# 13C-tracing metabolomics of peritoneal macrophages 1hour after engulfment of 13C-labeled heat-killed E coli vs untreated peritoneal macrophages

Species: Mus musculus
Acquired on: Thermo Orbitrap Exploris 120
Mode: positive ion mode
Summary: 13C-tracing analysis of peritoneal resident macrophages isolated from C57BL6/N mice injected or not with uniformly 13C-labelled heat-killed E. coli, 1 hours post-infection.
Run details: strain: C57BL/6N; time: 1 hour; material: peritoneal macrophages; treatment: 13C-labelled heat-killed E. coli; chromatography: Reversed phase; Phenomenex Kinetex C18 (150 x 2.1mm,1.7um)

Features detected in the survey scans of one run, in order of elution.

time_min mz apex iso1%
3.83 105.520 4.9e5 -
3.83 125.536 3.5e5 -
3.83 90.509 3.1e5 -
3.83 157.006 3.0e5 -
3.83 183.021 3.0e5 -
3.83 193.989 2.8e5 -
3.83 182.976 2.0e5 -
3.83 434.807 2.0e5 -
3.83 78.500 1.9e5 -
3.83 183.991 1.7e5 -
3.83 213.946 9.3e5 -
3.83 182.980 8.5e5 -
3.83 165.983 5.4e5 -
3.83 154.986 5.1e5 -
3.83 396.903 4.6e5 -
3.83 201.991 4.3e5 -
3.83 133.975 4.0e5 -
3.83 196.994 4.0e5 -
3.83 141.955 3.7e5 -
3.83 118.017 2.5e5 -
3.83 160.984 1.8e5 -
3.84 112.528 1.3e6 -
3.84 182.980 7.5e5 -
3.84 247.943 4.1e5 -
3.84 127.972 4.1e5 -
3.84 191.001 3.3e5 -
3.84 117.026 2.9e5 -
3.84 222.951 2.0e5 -
3.84 249.939 1.8e5 -
3.84 108.023 1.1e6 -
3.84 105.016 8.6e5 -
3.84 119.029 8.0e5 -
3.84 99.514 6.5e5 -
3.84 137.038 6.5e5 -
3.84 78.999 2.9e5 -
3.84 133.033 2.9e5 -
3.84 182.994 1.8e5 -
3.84 126.029 1.6e5 -
3.85 117.024 4.7e5 -
3.85 199.949 3.3e5 -
3.85 92.504 2.6e5 -
3.85 426.218 2.3e5 -
3.85 96.011 2.2e5 -
3.85 318.792 2.2e5 -
3.85 124.978 2.0e5 -
3.85 138.480 6.8e5 -
3.85 184.989 4.7e5 -
3.85 182.980 4.3e5 -
3.85 354.932 2.7e5 -
3.85 163.491 2.4e5 -
3.85 290.913 2.0e5 -
3.86 178.991 9.6e5 -
3.86 125.964 4.5e5 -
3.86 261.465 2.0e5 -
3.86 102.509 1.7e5 -
3.86 310.663 1.2e5 -
3.86 138.495 1.1e5 -
3.86 181.996 6.0e5 -
3.86 129.979 5.0e5 -
3.86 89.003 1.9e5 -
3.86 332.911 1.5e5 -
3.86 153.959 1.4e5 -
3.86 193.999 1.4e5 -
3.86 467.747 1.3e5 -
3.86 137.483 1.2e5 -
3.86 187.984 1.2e5 -
3.87 166.991 4.5e5 -
3.87 74.096 3.4e5 -
3.87 155.975 2.6e5 -
3.87 99.516 2.5e5 -
3.87 101.012 2.4e5 -
3.87 138.980 2.1e5 -
3.87 130.035 1.9e5 -
3.87 113.519 1.8e5 -
3.87 154.486 1.7e5 -
3.87 158.972 1.4e5 -
3.87 137.964 1.3e5 -
3.87 105.520 4.7e5 -
3.87 130.979 1.1e5 -
3.87 72.937 2.4e5 -
3.87 104.031 2.3e5 -
3.87 158.993 1.6e5 -
3.87 113.019 1.1e5 -
3.87 140.041 1.0e5 -
3.88 234.957 3.5e5 -
3.88 154.986 3.0e5 -
3.88 249.957 2.5e5 -
3.88 123.040 2.1e5 -
3.88 91.009 1.7e5 -
3.88 133.927 1.4e5 -
3.88 237.020 1.3e5 -
3.88 199.029 3.1e5 -
3.88 119.528 2.8e5 -
3.88 121.966 1.8e5 -
3.88 289.927 9.4e4 -
3.89 176.013 3.6e5 -
3.89 133.033 1.4e5 -
3.89 170.488 1.3e5 -
3.89 183.021 9.2e4 -
3.89 149.988 5.3e5 -
